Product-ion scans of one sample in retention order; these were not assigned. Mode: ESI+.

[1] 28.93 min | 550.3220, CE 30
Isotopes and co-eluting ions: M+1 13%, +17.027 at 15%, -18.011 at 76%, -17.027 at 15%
strong (>30%): 79.0649 99.0445 264.0543 284.3238 348.8094

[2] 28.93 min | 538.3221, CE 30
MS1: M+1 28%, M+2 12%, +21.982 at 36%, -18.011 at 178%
strong (>30%): 142.0171 167.8042 275.0959 502.0028

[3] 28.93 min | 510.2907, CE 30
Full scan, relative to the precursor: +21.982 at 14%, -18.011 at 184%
strong (>30%): 66.9256 102.1282 135.9606 135.9945 138.8884 504.7692

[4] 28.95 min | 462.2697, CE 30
strong (>30%): 83.0857 88.1118 102.1271 246.9292 255.7424 396.4586

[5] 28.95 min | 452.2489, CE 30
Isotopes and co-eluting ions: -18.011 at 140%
strong (>30%): 74.6569 103.1118 108.6534 308.2693

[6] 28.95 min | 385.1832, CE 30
strong (>30%): 97.0647 109.0645 137.0562 137.1835 170.1553

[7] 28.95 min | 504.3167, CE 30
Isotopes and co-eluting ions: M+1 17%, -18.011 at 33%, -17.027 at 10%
strong (>30%): 72.9181 88.1120 97.0646 102.1277 303.8412 367.0869

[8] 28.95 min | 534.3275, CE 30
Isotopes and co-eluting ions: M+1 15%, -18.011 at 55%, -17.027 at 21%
strong (>30%): 95.9075 101.0600 102.1285 299.8102 352.1638

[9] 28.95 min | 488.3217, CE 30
strong (>30%): 72.0551 74.0966 88.1119 102.1270 185.9959 387.1218 419.0872

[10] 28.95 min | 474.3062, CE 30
strong (>30%): 80.6472 81.4535 88.1121 123.0804 274.5174 323.3152

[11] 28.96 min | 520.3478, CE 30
strong (>30%): 56.3466 59.0601 88.1121 119.7274 284.6696 292.4865

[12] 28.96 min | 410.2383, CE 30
strong (>30%): 70.3742 132.6444 158.9533 198.5015

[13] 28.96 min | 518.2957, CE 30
strong (>30%): 88.1117 99.0442 101.8848 123.0801

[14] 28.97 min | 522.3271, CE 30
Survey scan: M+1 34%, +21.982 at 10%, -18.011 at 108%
strong (>30%): 88.1119 97.0651 99.0439 123.0808 246.9429 293.9105

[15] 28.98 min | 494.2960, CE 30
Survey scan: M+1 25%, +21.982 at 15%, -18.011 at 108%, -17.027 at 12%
strong (>30%): 59.0603 77.9173 84.0418 249.1524 270.0948

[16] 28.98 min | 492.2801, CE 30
strong (>30%): 59.0603 74.0964 88.1124 97.0647 101.0601 224.1312 475.4915

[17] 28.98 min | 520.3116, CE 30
strong (>30%): 59.0605 123.0800 208.7602 285.0209 422.0953

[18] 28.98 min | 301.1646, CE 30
strong (>30%): 84.8394 89.4581 205.8087

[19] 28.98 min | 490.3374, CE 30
strong (>30%): 56.9465 88.1121 97.0645 115.0759 130.9626 214.8916 266.0190

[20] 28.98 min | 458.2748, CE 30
strong (>30%): 57.9019 71.0638 72.1033 74.0958 88.1115 123.0804 141.8685 143.9131 218.0071

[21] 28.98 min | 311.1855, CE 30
strong (>30%): 83.1387 178.0197

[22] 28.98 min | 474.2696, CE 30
strong (>30%): 59.0604 88.1119 115.8649 116.0989

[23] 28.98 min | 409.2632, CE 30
strong (>30%): 71.2471 72.5301 125.0604 146.2232 146.4897 163.8412 191.2677

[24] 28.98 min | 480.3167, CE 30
strong (>30%): 59.0603 59.5164 154.1621

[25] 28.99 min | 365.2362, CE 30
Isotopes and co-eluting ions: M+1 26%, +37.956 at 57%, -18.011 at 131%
strong (>30%): 51.7294 59.0602 66.9352 86.1464 104.3725 149.3325 172.8929 246.4684

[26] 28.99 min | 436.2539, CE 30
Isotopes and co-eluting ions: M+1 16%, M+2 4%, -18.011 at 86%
strong (>30%): 74.0963 99.0441 123.0803 151.8745 166.9079

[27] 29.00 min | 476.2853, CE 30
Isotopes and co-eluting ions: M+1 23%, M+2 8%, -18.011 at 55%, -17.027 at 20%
strong (>30%): 59.0602 88.1119 97.0650 316.7703

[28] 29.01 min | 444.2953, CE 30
strong (>30%): 52.9258 59.0603 88.1119 102.1281

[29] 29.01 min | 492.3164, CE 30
strong (>30%): 57.0336 59.0603 74.0965 76.8966 99.0443 109.9221 111.0816 121.9971 152.0570 178.1288 299.7990

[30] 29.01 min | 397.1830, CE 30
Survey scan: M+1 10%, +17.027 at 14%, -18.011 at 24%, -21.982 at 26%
strong (>30%): 51.5850 65.2254 209.0787

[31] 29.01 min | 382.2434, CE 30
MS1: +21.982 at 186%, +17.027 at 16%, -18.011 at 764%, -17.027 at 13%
strong (>30%): 107.8750 230.0972 268.4013

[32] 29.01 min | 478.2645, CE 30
strong (>30%): 59.0603 88.1120 89.0996 97.0648 115.0745 123.0804 197.2540 211.7765

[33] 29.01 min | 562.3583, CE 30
strong (>30%): 88.1118 115.0744 120.6638 123.0798 156.5567 237.3343

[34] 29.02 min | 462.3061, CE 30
strong (>30%): 88.1120 93.8619 99.0435 113.0592 123.0802 276.9602

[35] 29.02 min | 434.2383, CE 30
strong (>30%): 74.0967 88.1121 97.0645 169.0853 351.7627

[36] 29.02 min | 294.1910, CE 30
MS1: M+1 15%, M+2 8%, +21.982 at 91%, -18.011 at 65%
strong (>30%): 50.4825 52.8874 80.0204 95.4816 112.3961 155.8604 202.8266 256.5402

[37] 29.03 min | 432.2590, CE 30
strong (>30%): 88.1117
medium (5-30%): 75.0217 245.1048 376.0801

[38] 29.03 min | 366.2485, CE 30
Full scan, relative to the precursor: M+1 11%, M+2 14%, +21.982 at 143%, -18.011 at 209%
strong (>30%): 123.0811 262.8340 330.7167 335.9755

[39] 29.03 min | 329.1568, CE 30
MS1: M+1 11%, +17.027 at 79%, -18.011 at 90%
strong (>30%): 53.2164 108.5585 121.2637 157.8057 162.2460 269.6965 274.4436

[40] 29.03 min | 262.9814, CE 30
strong (>30%): 104.9920
medium (5-30%): 105.1008 169.0882

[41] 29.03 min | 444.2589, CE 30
strong (>30%): 77.3793 88.1120 125.4674 129.7423 143.3514 143.3655 214.5487 269.5707

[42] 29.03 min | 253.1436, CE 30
strong (>30%): 52.0962 63.1828 84.0627 125.6262 125.9714 253.1431

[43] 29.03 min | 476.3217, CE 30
strong (>30%): 59.0603 86.0394 88.1121 97.0641 99.0438 123.0808 215.2642

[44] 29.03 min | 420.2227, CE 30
strong (>30%): 74.0965 97.0647 113.0599 195.9998

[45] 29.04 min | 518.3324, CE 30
strong (>30%): 59.0601 72.7269 88.1120 113.0600 252.6859 460.5789

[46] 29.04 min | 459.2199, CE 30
strong (>30%): 53.9660 59.0604 129.1392 132.9554

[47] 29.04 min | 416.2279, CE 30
strong (>30%): 74.0965 88.1120 109.8901 123.0798 135.1464

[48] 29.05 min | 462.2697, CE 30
strong (>30%): 76.9701 76.9842 88.1119 94.0541 95.1142 97.0647 99.0435 101.0595 149.1657 169.0853 179.2124 275.8349 284.2527 403.2167
medium (5-30%): 95.9254 455.9877

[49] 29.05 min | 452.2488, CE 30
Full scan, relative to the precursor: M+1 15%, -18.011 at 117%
strong (>30%): 88.1121 99.0444 189.8363 203.9687 390.1463

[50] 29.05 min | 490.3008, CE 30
strong (>30%): 74.0966 88.1121 88.9943 327.6617

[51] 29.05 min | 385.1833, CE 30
strong (>30%): 97.0647 104.9820 109.0647 123.0419 286.0302

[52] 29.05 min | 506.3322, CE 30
strong (>30%): 76.8790 88.1120 97.0646 99.0443
medium (5-30%): 131.0709 317.0623 342.7674

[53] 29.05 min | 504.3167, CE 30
strong (>30%): 88.1122 97.0644 123.0801 138.8474 213.0777 215.8087 479.6525

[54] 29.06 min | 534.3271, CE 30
strong (>30%): 59.1820 76.2928 88.1121 99.0437 136.5140 202.3958 259.0940 289.4914

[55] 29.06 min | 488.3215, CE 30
strong (>30%): 88.1119 235.9674 250.8660 266.2648

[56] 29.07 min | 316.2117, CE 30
strong (>30%): 111.0438 214.1982 295.1324 316.2144

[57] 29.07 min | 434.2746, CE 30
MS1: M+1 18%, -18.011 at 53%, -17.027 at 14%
strong (>30%): 59.0603 74.0963 82.8711 88.1118 95.0654 123.0809 318.7959
medium (5-30%): 106.1224

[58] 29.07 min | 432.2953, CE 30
strong (>30%): 74.0964 88.1120
medium (5-30%): 57.4284 58.3412 72.5071 77.3963 119.7117 145.4717 420.2277

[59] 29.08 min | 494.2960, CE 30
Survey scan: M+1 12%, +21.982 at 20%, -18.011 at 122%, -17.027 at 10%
strong (>30%): 115.9665 138.1622 141.0910 149.8063 170.2016 301.8790

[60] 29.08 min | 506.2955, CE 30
strong (>30%): 88.1120 312.2982 314.1888 389.0944

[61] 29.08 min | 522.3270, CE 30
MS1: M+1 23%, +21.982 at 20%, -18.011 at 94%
strong (>30%): 71.8880 88.1116 97.0644 111.8578 115.0754 334.3046

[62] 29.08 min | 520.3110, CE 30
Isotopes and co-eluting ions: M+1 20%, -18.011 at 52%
strong (>30%): 88.1119 97.0645 99.0442 177.1675 346.1844

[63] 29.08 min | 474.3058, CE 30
strong (>30%): 74.0964 88.1121 111.0448
medium (5-30%): 63.9235

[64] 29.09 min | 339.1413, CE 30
strong (>30%): 63.2505 67.2413 238.4620 287.0469 307.9428 339.1387

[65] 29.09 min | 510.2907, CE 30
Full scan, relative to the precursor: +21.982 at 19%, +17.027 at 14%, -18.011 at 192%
strong (>30%): 61.0597 61.9624 66.0341 67.9348 74.0898 117.0768 168.1955 311.7029 376.2717 436.7246

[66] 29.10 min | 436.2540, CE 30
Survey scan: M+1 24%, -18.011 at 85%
strong (>30%): 54.9744 74.0964 128.8771 162.0470 424.1351

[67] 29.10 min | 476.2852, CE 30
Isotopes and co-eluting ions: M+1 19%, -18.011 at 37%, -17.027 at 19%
strong (>30%): 59.0604 88.1119 99.0433 113.0590 123.0800 296.8416 403.7401

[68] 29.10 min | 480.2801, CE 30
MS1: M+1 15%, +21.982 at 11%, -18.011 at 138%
strong (>30%): 51.2129 58.7529 88.1121 91.1942 278.6760

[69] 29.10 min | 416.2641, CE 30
strong (>30%): 53.0392 88.1122 102.1276 147.9370

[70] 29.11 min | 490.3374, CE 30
strong (>30%): 59.0604 74.0964 88.1119 90.1101 97.0648 114.8641 121.9658

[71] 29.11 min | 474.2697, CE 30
strong (>30%): 56.0215 74.0962 88.1122 91.0935 97.0094 97.0646 112.0118 217.8262 345.8606 447.6788

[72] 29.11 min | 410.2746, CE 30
strong (>30%): 75.0718 97.0645 99.0436 101.0599

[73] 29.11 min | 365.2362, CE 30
strong (>30%): 56.1239 59.0603 75.6652 114.5481 124.0837 164.3921 206.8008

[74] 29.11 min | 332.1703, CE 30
strong (>30%): 73.0639 88.1119 112.8862 137.0346 169.0865 329.7607

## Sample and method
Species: Caenorhabditis elegans
MS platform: Thermo Orbitrap ID-X Tribrid
This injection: time: day 1 adult; medium: NGM plates with OP50, 51 mM NaCl; method: positive mode lipidomics, C18; genotype: osm-8(dr170) mutant; material: whole worms (day 1 adults); chromatography: Reversed phase; Thermo Accucore Vanquish C18+ UHPLC (100 x 2.1mm, 1.5um)
Project: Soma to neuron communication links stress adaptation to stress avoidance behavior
